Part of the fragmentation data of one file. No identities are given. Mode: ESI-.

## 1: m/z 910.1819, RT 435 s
ProductMz | relative abundance
:--- | :---
910.1818 | 100
202.0788 | 12

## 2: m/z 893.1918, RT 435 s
ProductMz | relative abundance
:--- | :---
893.1919 | 100

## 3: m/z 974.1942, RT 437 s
ProductMz | relative abundance
:--- | :---
974.1949 | 100
202.0788 | 9

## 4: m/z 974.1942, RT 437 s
ProductMz | relative abundance
:--- | :---
974.1941 | 100
202.0788 | 12

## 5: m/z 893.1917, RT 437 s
ProductMz | relative abundance
:--- | :---
893.1911 | 100
807.5021 | 12
202.0788 | 11

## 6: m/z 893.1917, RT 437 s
ProductMz | relative abundance
:--- | :---
893.1913 | 100
807.5026 | 18

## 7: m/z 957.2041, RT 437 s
ProductMz | relative abundance
:--- | :---
957.2043 | 100
937.1991 | 6
791.1611 | 5
771.1566 | 7
751.1499 | 5
731.1417 | 5
711.1363 | 4
202.0788 | 10

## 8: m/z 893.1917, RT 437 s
ProductMz | relative abundance
:--- | :---
807.5038 | 78
202.0788 | 100

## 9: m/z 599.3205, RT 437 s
ProductMz | relative abundance
:--- | :---
599.3206 | 100

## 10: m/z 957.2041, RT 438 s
ProductMz | relative abundance
:--- | :---
957.2041 | 100

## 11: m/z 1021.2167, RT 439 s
ProductMz | relative abundance
:--- | :---
1021.2167 | 100

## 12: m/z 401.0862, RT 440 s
ProductMz | relative abundance
:--- | :---
401.0861 | 100

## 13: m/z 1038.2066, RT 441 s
ProductMz | relative abundance
:--- | :---
1038.2078 | 100
202.0788 | 9

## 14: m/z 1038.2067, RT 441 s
ProductMz | relative abundance
:--- | :---
1038.2070 | 100
202.0788 | 8

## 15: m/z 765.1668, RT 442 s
ProductMz | relative abundance
:--- | :---
765.1666 | 100
202.0788 | 23

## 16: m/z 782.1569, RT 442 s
ProductMz | relative abundance
:--- | :---
782.4940 | 100
782.1597 | 57

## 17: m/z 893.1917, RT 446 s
ProductMz | relative abundance
:--- | :---
893.1917 | 100
807.5032 | 12

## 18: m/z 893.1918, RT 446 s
ProductMz | relative abundance
:--- | :---
893.1923 | 100
202.0788 | 13

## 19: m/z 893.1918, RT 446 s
ProductMz | relative abundance
:--- | :---
893.1919 | 100
202.0788 | 7

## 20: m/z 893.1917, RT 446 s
ProductMz | relative abundance
:--- | :---
893.1914 | 100
202.0788 | 8

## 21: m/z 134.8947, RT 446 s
ProductMz | relative abundance
:--- | :---
135.0426 | 1
134.8949 | 100
134.8682 | 3

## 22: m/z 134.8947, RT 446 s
ProductMz | relative abundance
:--- | :---
135.0424 | 4
134.8950 | 100
134.8672 | 7

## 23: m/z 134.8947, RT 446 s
ProductMz | relative abundance
:--- | :---
135.0424 | 5
134.8950 | 100
134.8668 | 9

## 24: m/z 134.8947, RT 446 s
ProductMz | relative abundance
:--- | :---
134.8948 | 100
99.9258 | 5
66.0098 | 2

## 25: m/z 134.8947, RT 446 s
ProductMz | relative abundance
:--- | :---
134.8949 | 100
99.9259 | 5
66.0098 | 3

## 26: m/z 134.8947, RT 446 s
ProductMz | relative abundance
:--- | :---
134.8949 | 100
99.9259 | 5

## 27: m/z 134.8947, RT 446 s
ProductMz | relative abundance
:--- | :---
134.8948 | 100
99.9258 | 5

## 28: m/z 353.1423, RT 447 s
ProductMz | relative abundance
:--- | :---
353.1427 | 100
202.0788 | 4
116.9287 | 23
115.9208 | 8
99.9259 | 13

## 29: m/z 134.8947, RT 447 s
ProductMz | relative abundance
:--- | :---
135.0423 | 3
134.8949 | 100
134.8680 | 3

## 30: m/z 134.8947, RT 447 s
ProductMz | relative abundance
:--- | :---
135.0423 | 4
134.8948 | 100
134.8669 | 7

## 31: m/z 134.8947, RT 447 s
ProductMz | relative abundance
:--- | :---
135.0424 | 5
134.8949 | 100
134.8668 | 9

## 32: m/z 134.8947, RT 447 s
ProductMz | relative abundance
:--- | :---
135.0424 | 6
134.8950 | 100
134.8664 | 14

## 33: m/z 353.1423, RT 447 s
ProductMz | relative abundance
:--- | :---
353.1423 | 100
351.1479 | 6

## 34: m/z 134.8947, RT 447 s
ProductMz | relative abundance
:--- | :---
135.0426 | 5
134.8950 | 100
134.8668 | 9

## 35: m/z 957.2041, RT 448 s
ProductMz | relative abundance
:--- | :---
957.2036 | 100

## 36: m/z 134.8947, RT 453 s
ProductMz | relative abundance
:--- | :---
135.0423 | 2
134.8948 | 100
134.8659 | 5

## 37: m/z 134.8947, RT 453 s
ProductMz | relative abundance
:--- | :---
135.0424 | 2
134.8948 | 100
134.8677 | 4

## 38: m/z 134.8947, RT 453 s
ProductMz | relative abundance
:--- | :---
134.8949 | 100
66.0098 | 6

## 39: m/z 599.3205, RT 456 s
ProductMz | relative abundance
:--- | :---
599.3206 | 100

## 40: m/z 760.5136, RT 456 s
ProductMz | relative abundance
:--- | :---
760.5137 | 100
